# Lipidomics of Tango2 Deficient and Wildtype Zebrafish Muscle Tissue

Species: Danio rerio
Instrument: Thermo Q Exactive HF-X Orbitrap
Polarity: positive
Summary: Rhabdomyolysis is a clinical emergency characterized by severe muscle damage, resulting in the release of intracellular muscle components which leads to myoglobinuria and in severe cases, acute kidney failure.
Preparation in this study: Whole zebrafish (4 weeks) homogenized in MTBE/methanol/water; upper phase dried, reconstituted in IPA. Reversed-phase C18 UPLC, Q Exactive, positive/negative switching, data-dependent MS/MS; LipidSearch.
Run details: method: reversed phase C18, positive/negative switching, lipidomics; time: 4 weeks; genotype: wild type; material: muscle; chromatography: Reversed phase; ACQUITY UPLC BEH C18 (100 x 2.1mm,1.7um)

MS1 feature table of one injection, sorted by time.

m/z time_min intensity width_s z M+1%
1608.7797 3.44 5.5e6 8 2 177
1614.2399 3.44 3.5e6 8 2 113
1927.4357 3.44 2.2e6 11 1 173
1606.7514 3.44 2.2e6 14 2 118
972.4804 3.46 2.8e7 8 2 102
1291.1330 3.46 2.1e7 8 1 39
700.3139 3.46 2.0e7 27 1 35
710.3575 3.46 1.9e7 27 1 40
337.0234 3.46 1.9e7 26 1 13
1915.9112 3.46 1.4e7 11 1 114
1931.8848 3.46 1.3e7 9 1 116
1311.5601 3.46 1.2e7 14 1 74
696.3809 3.46 1.2e7 27 - -
684.3387 3.46 1.1e7 27 1 48
682.3636 3.46 1.1e7 27 1 35
1926.9296 3.46 1.1e7 14 1 137
695.3587 3.46 9.5e6 26 - -
1293.1095 3.46 8.0e6 8 1 99
969.4498 3.46 7.1e6 14 2 113
977.9371 3.46 7.0e6 12 2 60
1278.6120 3.46 5.6e6 11 - -
1288.0996 3.46 5.6e6 7 1 52
681.3439 3.46 5.6e6 27 - -
449.1484 3.46 5.4e6 14 1 25
1296.0874 3.46 4.6e6 9 1 45
703.3707 3.46 4.0e6 27 - -
1288.6011 3.46 4.0e6 8 - -
643.3122 3.46 3.9e6 11 - -
1606.2526 3.46 3.7e6 7 1 71
641.2969 3.46 3.0e6 14 - -
680.3472 3.46 2.7e6 15 - -
1285.6220 3.46 2.4e6 23 - -
961.4623 3.46 2.3e6 9 2 94
1332.6704 3.46 2.1e6 19 - -
453.1428 3.46 2.0e6 26 - -
239.0466 3.46 1.6e6 14 - -
738.4249 3.49 8.8e6 28 1 45
1123.6516 3.49 6.4e6 5 1 59
218.8985 3.49 5.9e6 16 - -
724.4073 3.49 4.4e6 27 1 57
668.3484 3.49 3.6e6 24 - -
414.3574 3.49 3.1e6 20 - -
339.2892 3.49 2.3e6 18 - -
1171.7054 3.49 1.7e6 11 - -
511.3885 3.51 9.8e6 20 1 30
1057.7912 3.51 4.4e6 8 1 51
551.3814 3.53 1.6e7 12 1 32
346.3332 3.53 1.1e7 21 1 26
535.4077 3.53 6.3e6 11 1 26
544.3364 3.53 5.4e6 24 - -
492.3070 3.53 4.8e6 13 1 22
504.3448 3.53 3.7e6 23 - -
1050.7474 3.53 2.4e6 18 1 68
476.3337 3.53 2.4e6 18 - -
1021.5903 3.53 2.2e6 12 1 97
469.3413 3.53 2.0e6 17 - -
548.3713 3.55 1.0e7 22 - -
454.2927 3.55 4.1e6 18 1 26
567.3537 3.55 3.1e6 7 - -
550.3760 3.55 1.7e6 8 - -
480.3083 3.58 4.1e6 21 - -
382.2851 3.58 1.5e6 8 - -
383.3053 3.60 2.5e6 19 1 38
598.3880 3.60 2.3e6 19 1 43
385.2924 3.64 4.0e6 15 1 23
379.2842 3.64 2.0e6 21 1 28
590.3814 3.67 2.2e7 18 1 30
315.3387 3.67 2.5e6 19 - -
466.2925 3.67 1.4e6 17 - -
509.3342 3.69 3.8e6 19 - -
486.3458 3.69 2.7e6 18 - -
973.6985 3.69 1.5e6 15 1 52
549.3743 3.76 3.5e6 22 - -
362.3265 3.78 1.2e7 400 - -
480.3450 3.81 5.3e6 20 1 30
492.3444 3.81 1.7e6 21 1 34
532.3379 3.83 2.6e6 20 1 31
361.2927 3.88 1.9e6 11 1 25
309.3265 3.90 9.2e6 23 1 21
482.3609 3.97 1.0e7 18 1 26
643.2923 4.02 4.1e6 24 1 38
454.3297 4.04 2.6e6 262 - -
307.3109 4.07 2.3e7 20 1 21
312.3626 4.07 4.8e6 22 1 26
438.2982 4.07 2.5e6 17 1 27
508.3770 4.07 1.7e6 19 1 36
536.3717 4.12 4.2e6 23 1 35
358.3682 4.14 4.2e6 22 1 26
411.3084 4.21 1.9e6 20 1 26
650.4400 4.21 1.6e6 27 1 36
405.3003 4.21 1.5e6 19 - -
1008.4333 4.34 3.0e6 10 1 70
428.3740 4.36 5.7e6 17 1 31
369.3843 4.36 2.2e6 19 1 24
324.3263 4.38 2.5e6 37 - -
283.2633 4.41 2.2e6 14 1 24
533.2801 4.43 2.7e6 19 1 37
340.3212 4.45 4.0e6 11 1 23
738.3432 4.48 4.9e6 13 1 53
496.3762 4.48 1.6e6 19 1 30
430.3899 4.50 2.6e6 22 1 30
1230.5376 4.53 1.6e6 13 1 83
733.5187 4.57 1.5e6 9 2 58
468.2537 4.60 2.1e6 16 1 33
388.3939 4.62 1.9e6 13 1 30
711.5059 4.64 1.4e6 8 2 92
535.2707 4.67 6.7e6 17 1 36
689.4930 4.69 1.6e6 10 2 82
1286.6555 4.72 2.6e7 9 1 78
546.3532 4.72 3.8e6 17 1 29
506.3608 4.72 2.8e6 17 1 33
807.3284 4.72 2.3e6 20 1 52
1399.5904 4.72 1.7e6 10 1 97
530.3797 4.72 1.6e6 17 1 26
1124.6107 4.72 1.6e6 20 1 86
637.3416 4.74 1.3e7 18 1 35
821.3439 4.74 1.2e7 19 1 72
763.2905 4.74 1.0e7 19 1 52
801.2466 4.74 7.0e6 19 1 59
1148.6105 4.74 6.6e6 11 1 79
823.3191 4.74 6.4e6 21 1 57
785.2724 4.74 6.0e6 9 1 55
836.3431 4.74 4.9e6 21 1 49
864.4111 4.74 3.8e6 20 1 58
719.3006 4.74 2.7e6 20 1 50
1312.6709 4.74 2.4e6 10 1 93
845.3428 4.74 2.1e6 20 1 56
850.3957 4.74 2.0e6 20 1 57
859.3592 4.74 1.7e6 21 1 73
667.4800 4.74 1.6e6 9 2 74
779.2853 4.74 1.6e6 13 - -
550.3871 4.76 2.0e7 17 1 31
677.5511 4.76 2.2e6 7 1 57
645.4667 4.76 1.9e6 7 2 73
659.5401 4.76 1.7e6 7 1 55
228.1960 4.81 1.1e7 17 1 14
459.2660 4.81 3.9e6 17 1 34
408.3085 4.81 3.2e6 16 1 21
250.1778 4.81 2.6e6 17 1 16
227.2118 4.81 2.2e6 16 - -
211.1694 4.81 1.8e6 17 - -
424.2826 4.81 1.7e6 18 1 26
403.2043 4.81 1.6e6 17 - -
234.2041 4.83 6.9e6 13 1 12
210.1854 4.83 3.0e6 16 - -
250.1989 4.83 2.6e6 16 1 15
226.1802 4.83 1.9e6 18 - -
362.3041 4.83 1.9e6 17 - -
266.1727 4.83 1.8e6 16 - -
209.1537 4.83 1.7e6 20 - -
623.4531 4.83 1.7e6 10 2 70
406.2927 4.83 1.4e6 18 1 32
363.3085 4.88 3.0e6 20 1 22
411.3371 4.93 3.0e6 18 1 29
659.2877 4.93 2.9e6 10 1 37
552.3999 4.93 1.5e6 23 1 35
482.3244 4.95 9.7e6 17 1 28
341.3051 4.95 3.0e6 17 1 24
1096.7951 4.98 1.6e6 9 1 56
425.3263 5.00 8.7e6 16 1 26
653.3371 5.00 5.3e6 17 1 40
431.3347 5.00 1.9e6 16 1 30
447.3086 5.00 1.4e6 14 - -
370.3523 5.02 9.3e6 17 1 23
386.3258 5.02 1.6e6 17 1 31
1052.7681 5.05 1.5e6 10 1 59
871.5682 5.07 1.6e6 26 - -
738.3429 5.12 2.4e6 19 1 46
1008.7420 5.12 1.8e6 9 1 61
244.1909 5.14 2.7e6 17 - -
751.4105 5.14 2.2e6 27 - -
771.6464 5.14 1.6e6 9 1 38
964.7147 5.17 1.6e6 11 1 56
568.4280 5.19 9.9e6 11 1 41
476.3652 5.19 2.1e6 10 1 31
856.5488 5.21 2.0e6 13 1 53
920.6895 5.24 1.5e6 12 1 53
334.3106 5.31 2.5e6 22 1 27
876.6630 5.31 1.6e6 13 1 42
665.5985 5.38 8.3e6 73 1 47
701.6196 5.38 6.7e6 77 1 52
510.3925 5.38 3.0e6 16 1 35
384.3258 5.38 2.4e6 76 1 33
723.6013 5.38 2.3e6 27 1 45
683.6089 5.38 2.0e6 77 1 55
832.6369 5.38 1.5e6 20 1 60
872.5811 5.41 1.0e7 24 1 56
681.6507 5.41 4.0e6 74 1 47
645.6297 5.41 3.1e6 73 1 49
340.3941 5.43 9.1e6 19 1 25
538.3875 5.43 4.4e6 17 1 31
466.3297 5.50 3.1e6 14 1 26
679.5670 5.53 2.3e6 9 1 50
822.5655 5.53 2.1e6 26 1 58
661.5569 5.53 1.8e6 9 1 49
324.2073 5.58 3.9e6 13 1 19
884.5815 5.58 3.0e6 23 1 59
902.5909 5.60 2.7e6 22 1 61
1262.5281 5.62 3.1e6 7 1 89
858.5649 5.62 2.6e6 22 1 49
